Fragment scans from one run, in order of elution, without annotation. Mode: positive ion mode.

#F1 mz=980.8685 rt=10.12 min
VS (above 70% of base peak): m/z 980.8586
M (10-30%): m/z 102.1283
W (below 10%): m/z 101.1121 102.0909 281.0695 341.0184 356.0675 429.0902 503.0992 601.5082 625.5241 846.7941 895.7721 945.7824 963.6006 963.7671

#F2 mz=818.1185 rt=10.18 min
VS (above 70% of base peak): m/z 184.0728 545.4621
S (30-70%): m/z 518.5291 800.7743
M (10-30%): m/z 520.5516 759.5675
W (below 10%): m/z 185.0847

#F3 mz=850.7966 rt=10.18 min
VS (above 70% of base peak): m/z 551.4922 552.4958 576.4992 577.5066 578.5128
S (30-70%): m/z 550.4856 553.5005 575.4951 579.5164
M (10-30%): m/z 549.4829 574.4910 603.5262 604.5272 605.5327 833.7416
W (below 10%): m/z 264.2404 548.4734 573.4929 580.5293 602.5233 815.6551 815.7384

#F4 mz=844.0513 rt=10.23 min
VS (above 70% of base peak): m/z 184.0763 825.8242
S (30-70%): m/z 546.5638 577.5255
M (10-30%): m/z 184.0684 265.2737 313.2764 601.5037 786.6115

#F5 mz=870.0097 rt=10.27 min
VS (above 70% of base peak): m/z 782.5799
S (30-70%): m/z 575.4921 587.5953 588.5992 599.5181
M (10-30%): m/z 233.1975 264.2580 265.2758 599.4839 601.5331
W (below 10%): m/z 852.8127

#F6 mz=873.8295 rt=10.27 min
VS (above 70% of base peak): m/z 576.5046 578.5210 600.5057 856.7458
S (30-70%): m/z 573.4872 574.4899 575.5014 577.5175 599.5020 602.5204
M (10-30%): m/z 261.2210 601.5197 838.7372
W (below 10%): m/z 243.2102 262.2242 263.2367 313.2739 314.2772 339.2892 340.2932 550.4927 870.9860

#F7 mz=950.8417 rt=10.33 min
VS (above 70% of base peak): m/z 604.5389 605.5425 933.7892
S (30-70%): m/z 603.5309 650.5225 651.5295
M (10-30%): m/z 601.5195 602.5227 626.5237 627.5287 628.5396 629.5405 649.5161 653.5508
W (below 10%): m/z 311.2371 339.2900 340.2929 625.5209 652.5388 677.5430 947.7850

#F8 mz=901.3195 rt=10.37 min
VS (above 70% of base peak): m/z 578.5231 579.5273
S (30-70%): m/z 577.5186 601.5153 627.5266 883.7723
M (10-30%): m/z 580.5314 600.5083 602.5236 603.5331 626.5238 884.7701
W (below 10%): m/z 287.2374 288.2408 314.2785 339.2893 340.2931 576.5084 599.5029 604.5408 628.5294 901.3255

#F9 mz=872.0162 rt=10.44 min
VS (above 70% of base peak): m/z 574.5124 575.4976 597.4891 784.5734
S (30-70%): m/z 263.2245 265.2740 550.5072 572.5852 573.4786 573.5102 574.4766 576.5122 577.5090 598.4809 599.4877 599.5101 600.4966 601.5300 836.7473 854.7210
M (10-30%): m/z 575.5170 854.7528

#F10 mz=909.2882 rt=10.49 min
VS (above 70% of base peak): m/z 909.2909
M (10-30%): m/z 605.8466 606.8487
W (below 10%): m/z 278.2858 563.5200 579.5331 601.5227 603.5417 604.8351 607.8616 608.8503 608.8796 609.8633 610.8680 610.9091 611.8897 612.8832 625.5089 626.5306 626.5936 627.5461 652.5429

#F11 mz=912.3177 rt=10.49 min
VS (above 70% of base peak): m/z 912.3195
M (10-30%): m/z 591.5364 607.8536 608.8630 609.8670 610.8718 894.8660
W (below 10%): m/z 264.2661 269.2258 287.2365 589.5139 603.5339 606.8524 606.8750 611.8799 612.8901 613.5229 613.8915 614.6277 625.5209 895.7433 895.7859

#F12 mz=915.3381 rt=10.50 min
VS (above 70% of base peak): m/z 915.3356
S (30-70%): m/z 610.8730 611.8806
M (10-30%): m/z 612.8862
W (below 10%): m/z 609.8649 613.8895 614.8914 632.6266 896.8775

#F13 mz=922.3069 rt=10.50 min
VS (above 70% of base peak): m/z 922.3082
W (below 10%): m/z 615.9047 616.9028 617.9049 633.8732 919.3861

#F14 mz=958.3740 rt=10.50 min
VS (above 70% of base peak): m/z 958.3809
W (below 10%): m/z 59.0620 74.0998 88.1125 102.1296 589.5195 603.5315 675.5299 922.2905 922.3350 939.8913

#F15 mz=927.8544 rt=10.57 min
VS (above 70% of base peak): m/z 604.5393 628.5403 910.7979
S (30-70%): m/z 577.5200 578.5237 603.5372 605.5503 606.5555 627.5371 654.5551
M (10-30%): m/z 339.2897 625.5203 626.5238 630.5514 653.5516 892.7900
W (below 10%): m/z 287.2361 315.2667 340.2947 629.5544 909.8879 924.8565

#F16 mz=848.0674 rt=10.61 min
VS (above 70% of base peak): m/z 549.4926 550.4911 551.5044 574.4816
S (30-70%): m/z 547.4858 548.4743 549.5206 573.4861 573.5016 575.4932 575.5117 576.4951
M (10-30%): m/z 263.2467 549.4535 574.5132 576.5181 577.5135 830.6992 830.7480
W (below 10%): m/z 547.4662 574.5320 577.5428

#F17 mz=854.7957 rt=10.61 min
VS (above 70% of base peak): m/z 854.8000
S (30-70%): m/z 580.5266
M (10-30%): m/z 553.5100 554.5161 579.5269 581.5324
W (below 10%): m/z 240.2428 551.4818 551.5097 552.5086 555.5142 577.5013 578.5279 583.5385 608.5599 837.7622 852.0878

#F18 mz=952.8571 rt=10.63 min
VS (above 70% of base peak): m/z 631.5674 653.5496 935.8100
S (30-70%): m/z 577.5195 603.5331 605.5524 651.5369
M (10-30%): m/z 625.5200 629.5510 655.5682 679.5697
W (below 10%): m/z 203.1791 269.2263 287.2369 313.2552 315.2674 339.2900 341.2975 367.3231 627.5368 917.7996 949.7905

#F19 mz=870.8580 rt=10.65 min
VS (above 70% of base peak): m/z 870.8641
M (10-30%): m/z 264.2685 614.6280
W (below 10%): m/z 549.4965 573.4852 575.5068 586.6016 597.4910 599.4954 614.5227 853.7288 867.9881 868.0568 868.1300

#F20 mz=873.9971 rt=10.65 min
VS (above 70% of base peak): m/z 576.5071 600.5062
S (30-70%): m/z 575.5029 856.7642
M (10-30%): m/z 573.4860 574.4927 577.5228 578.5180 599.5073 601.5152 602.5192 856.7369
W (below 10%): m/z 551.5027 574.5945 591.5331 601.5529 603.5314 758.5662 786.6124 838.7293 856.8675

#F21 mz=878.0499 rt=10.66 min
VS (above 70% of base peak): m/z 577.5180 578.5214 604.5377
S (30-70%): m/z 603.5344
M (10-30%): m/z 575.5041 576.5076 579.5341 580.5371 860.7808
W (below 10%): m/z 239.2358 265.2525 266.2559 313.2738 339.2890 340.2930 551.5016 552.5060 602.6120 605.5493 606.5515 842.7673 875.0067

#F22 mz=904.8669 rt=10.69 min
VS (above 70% of base peak): m/z 603.5302 604.5396 605.5432
S (30-70%): m/z 602.5244 606.5551 607.5586
M (10-30%): m/z 601.5201 630.5541 631.5592 887.8005
W (below 10%): m/z 263.2385 265.2501 339.2892 575.5020 576.5089 577.5118 578.5236 579.5245 629.5487 633.5782 869.7913 901.9379

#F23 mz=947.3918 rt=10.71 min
VS (above 70% of base peak): m/z 947.3950
M (10-30%): m/z 642.9277 643.9338
W (below 10%): m/z 88.1114 279.1670 604.5267 610.8526 610.8740 610.9056 611.8931 612.8765 612.9061 612.9210 613.8943 641.9404 643.8893 644.9436 645.5824 645.9374 645.9712

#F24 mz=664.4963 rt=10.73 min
VS (above 70% of base peak): m/z 369.3563
S (30-70%): m/z 608.3827
M (10-30%): m/z 496.2650 552.3304 629.5480 664.4935
W (below 10%): m/z 147.1168 383.1547 551.3454 552.3091

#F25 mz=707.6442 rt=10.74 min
VS (above 70% of base peak): m/z 707.6442
M (10-30%): m/z 59.0623
W (below 10%): m/z 184.0716 310.2433 672.4046 690.6929

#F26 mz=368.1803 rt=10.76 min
VS (above 70% of base peak): m/z 88.1126
S (30-70%): m/z 89.1152
W (below 10%): m/z 90.1213 102.0876 102.1353 132.0902 147.1100 148.1233 159.1193 161.1330 199.9698 215.1740 234.2247 255.2016 256.2184 259.2410 322.3193 323.3121 333.2751 351.2975

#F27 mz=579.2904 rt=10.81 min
VS (above 70% of base peak): m/z 301.1420
M (10-30%): m/z 579.2963
W (below 10%): m/z 577.6868

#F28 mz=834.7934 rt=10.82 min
VS (above 70% of base peak): m/z 537.5260 561.5244 834.7980
S (30-70%): m/z 575.5078
M (10-30%): m/z 184.0718 563.5471 577.5043 817.7615
W (below 10%): m/z 57.0801 345.2195 535.4866 549.4772 551.4996 561.4752 563.5101 563.5303 575.5521 589.5377 605.5494 799.8478 817.8022 817.8547

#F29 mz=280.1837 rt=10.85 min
VS (above 70% of base peak): m/z 149.0230 150.0264
M (10-30%): m/z 206.0893
W (below 10%): m/z 93.0335 121.0287 122.0310 205.0843

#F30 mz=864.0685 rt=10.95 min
VS (above 70% of base peak): m/z 564.5433 590.5585
S (30-70%): m/z 563.5383 589.5564
M (10-30%): m/z 577.5211 578.5224 846.8002
W (below 10%): m/z 592.5840 603.5365 604.5197 604.5461

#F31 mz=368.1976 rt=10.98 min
VS (above 70% of base peak): m/z 88.1126
S (30-70%): m/z 89.1156
M (10-30%): m/z 323.3165
W (below 10%): m/z 89.9446 90.1204 101.0562 102.0940 102.1244 135.1154 161.1288 199.9598 281.0966 308.0324 351.3223 368.1945

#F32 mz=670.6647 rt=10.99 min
VS (above 70% of base peak): m/z 370.3558 371.3578
S (30-70%): m/z 369.3506
W (below 10%): m/z 135.1181 147.1150 148.1172 161.1311 162.1366 175.1491 203.1808 219.2060 243.2065 244.2141 245.2207 249.2473 258.2253 259.2393 260.2433 287.2674 370.1849

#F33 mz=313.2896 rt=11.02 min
VS (above 70% of base peak): m/z 91.0544 149.0230
S (30-70%): m/z 205.0860 313.2850
W (below 10%): m/z 67.0542 81.0710 88.1121 105.0275 107.0899 161.1374 203.1772 217.1972 222.1203 226.9908 239.0705 257.2205 269.0281 278.1423 278.1941 281.2440 296.1865 296.2171

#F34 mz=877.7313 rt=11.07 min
VS (above 70% of base peak): m/z 578.5222 604.5373
S (30-70%): m/z 577.5170 603.5363
W (below 10%): m/z 575.5068 576.5074 579.5204 860.7772

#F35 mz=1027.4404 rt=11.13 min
VS (above 70% of base peak): m/z 634.9368 1027.4320
M (10-30%): m/z 760.0192
W (below 10%): m/z 225.1979 534.8559 616.9097 633.9340 635.9387 758.9971 761.0159 902.3529 937.8343 1024.1334

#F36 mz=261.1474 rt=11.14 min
VS (above 70% of base peak): m/z 98.9803
S (30-70%): m/z 201.0551 226.1477
M (10-30%): m/z 242.9764
W (below 10%): m/z 139.9962 158.9987

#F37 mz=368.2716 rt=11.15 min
VS (above 70% of base peak): m/z 88.1128
S (30-70%): m/z 89.1153 368.2712
W (below 10%): m/z 90.0901 90.1187 102.0934 102.1277 133.1019 199.9649 323.3193

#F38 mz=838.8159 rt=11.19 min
VS (above 70% of base peak): m/z 565.5547
S (30-70%): m/z 838.8182
M (10-30%): m/z 537.5250 821.7991
W (below 10%): m/z 539.4449 551.5085 564.5278 565.4886 579.5148 579.5395 593.5552 655.6099 761.5011 761.5333 773.5295 773.5576 778.6125 779.6143 780.5556 791.5294 791.5554 821.8355

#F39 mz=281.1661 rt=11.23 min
VS (above 70% of base peak): m/z 150.0259 151.0280
S (30-70%): m/z 149.0223
M (10-30%): m/z 207.0929 281.1661
W (below 10%): m/z 65.0404 121.0285 122.0320 123.0333 205.0846 206.0893

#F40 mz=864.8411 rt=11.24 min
VS (above 70% of base peak): m/z 565.5524 591.5709
S (30-70%): m/z 577.5129
M (10-30%): m/z 563.5457 565.5117 847.8113
W (below 10%): m/z 518.3073 563.5149 579.5383 590.5389 591.5018 593.5936 619.5968 619.6205 647.6288 782.5482 782.5855 806.5660 829.8384 829.9085 847.7506 847.8661

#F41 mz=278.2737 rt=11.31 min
VS (above 70% of base peak): m/z 149.0232
S (30-70%): m/z 98.9761 158.0114
M (10-30%): m/z 205.0850
W (below 10%): m/z 57.0725 65.0419 97.0642 97.9883 104.9927 115.0710 121.0282 151.1056 185.1286 218.0319 218.0483 218.0642 218.0759 232.1728 236.0880 243.1179 261.1828 261.2470

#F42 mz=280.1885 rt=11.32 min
VS (above 70% of base peak): m/z 149.0228 150.0260
M (10-30%): m/z 206.0884
W (below 10%): m/z 121.0282 122.0309 205.0851

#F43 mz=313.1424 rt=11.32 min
VS (above 70% of base peak): m/z 91.0541 149.0217
S (30-70%): m/z 205.0864 313.1417
M (10-30%): m/z 269.0299
W (below 10%): m/z 80.9464 88.1156 95.0880 105.0314 121.0247 155.1395 157.1009 175.1437 195.0028 197.1551 226.9874 230.9324 239.0739 245.2223 253.2168 281.2463 296.1999

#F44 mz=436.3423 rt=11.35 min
VS (above 70% of base peak): m/z 436.3412
S (30-70%): m/z 149.0222 391.2852
M (10-30%): m/z 279.1563 377.1340
W (below 10%): m/z 71.0865 71.0924 88.1107 113.0627 113.1344 158.0843 167.0322 189.0805 217.0568 261.0411 261.1469 279.0505 350.9521 377.1655 383.3332 395.0805 419.3200

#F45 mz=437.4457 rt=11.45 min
VS (above 70% of base peak): m/z 377.1249
S (30-70%): m/z 88.1130 261.0448 437.4460
M (10-30%): m/z 149.0234 150.0264 167.0361 217.0481 235.0596 279.0543 377.1601 378.1331 392.2792 392.2962
W (below 10%): m/z 149.0377 159.1087 218.0646 303.1230 350.3445 378.1437 391.2832 392.3094

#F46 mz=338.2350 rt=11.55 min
VS (above 70% of base peak): m/z 59.0624
S (30-70%): m/z 60.0825
M (10-30%): m/z 60.0650 149.0233 279.1582 321.3145
W (below 10%): m/z 69.0715 83.0865 88.1122 95.0883 102.1262 121.0997 135.1153 149.1356 195.0049 205.0833 246.1885 256.2648 277.9573 303.3069 321.1923 321.2651

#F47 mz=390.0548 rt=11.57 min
VS (above 70% of base peak): m/z 88.1140 355.2790
S (30-70%): m/z 105.0290 276.9024 281.2360 348.9780 349.0584 355.0664 355.0840
M (10-30%): m/z 59.0643 102.1296 128.9490 133.9801 149.0220 149.0427 329.2388
W (below 10%): m/z 281.2550 285.9266 294.9099 337.2063 355.2096 355.2362

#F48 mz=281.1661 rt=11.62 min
VS (above 70% of base peak): m/z 150.0260 151.0277
S (30-70%): m/z 149.0220
M (10-30%): m/z 207.0908 281.1651
W (below 10%): m/z 93.0331 121.0264 122.0320 123.0328 205.0843 206.0877

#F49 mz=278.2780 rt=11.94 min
VS (above 70% of base peak): m/z 149.0224 158.0113
S (30-70%): m/z 98.9749 205.0851
M (10-30%): m/z 218.0683
W (below 10%): m/z 104.9922 121.0281 169.0859 176.0195 200.9644 218.0329 243.0892 243.1212 261.1288 261.2421

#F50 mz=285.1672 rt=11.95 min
VS (above 70% of base peak): m/z 285.1671
M (10-30%): m/z 155.0306 226.9948
W (below 10%): m/z 88.1119 116.9587 142.0890 149.0229 165.0055 173.0252 181.0126 182.9552 183.9538 184.0986 198.1536 201.1363 203.0316 224.9699 225.0464 229.1028 240.8452 267.1906 268.1258

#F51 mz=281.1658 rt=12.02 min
VS (above 70% of base peak): m/z 150.0258 151.0278
S (30-70%): m/z 149.0225
M (10-30%): m/z 207.0909 281.1648
W (below 10%): m/z 121.0280 122.0311 123.0325 205.0859 206.0889

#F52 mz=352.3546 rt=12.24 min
VS (above 70% of base peak): m/z 74.0974 352.3576
W (below 10%): m/z 86.0962 149.0229 279.0922

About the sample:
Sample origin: Homo sapiens
Material: serum
Time: baseline
Treatment: subcutaneous leptin
Method: positive mode QTOF
Clinical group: fatty liver disease (NAFLD)
Dataset: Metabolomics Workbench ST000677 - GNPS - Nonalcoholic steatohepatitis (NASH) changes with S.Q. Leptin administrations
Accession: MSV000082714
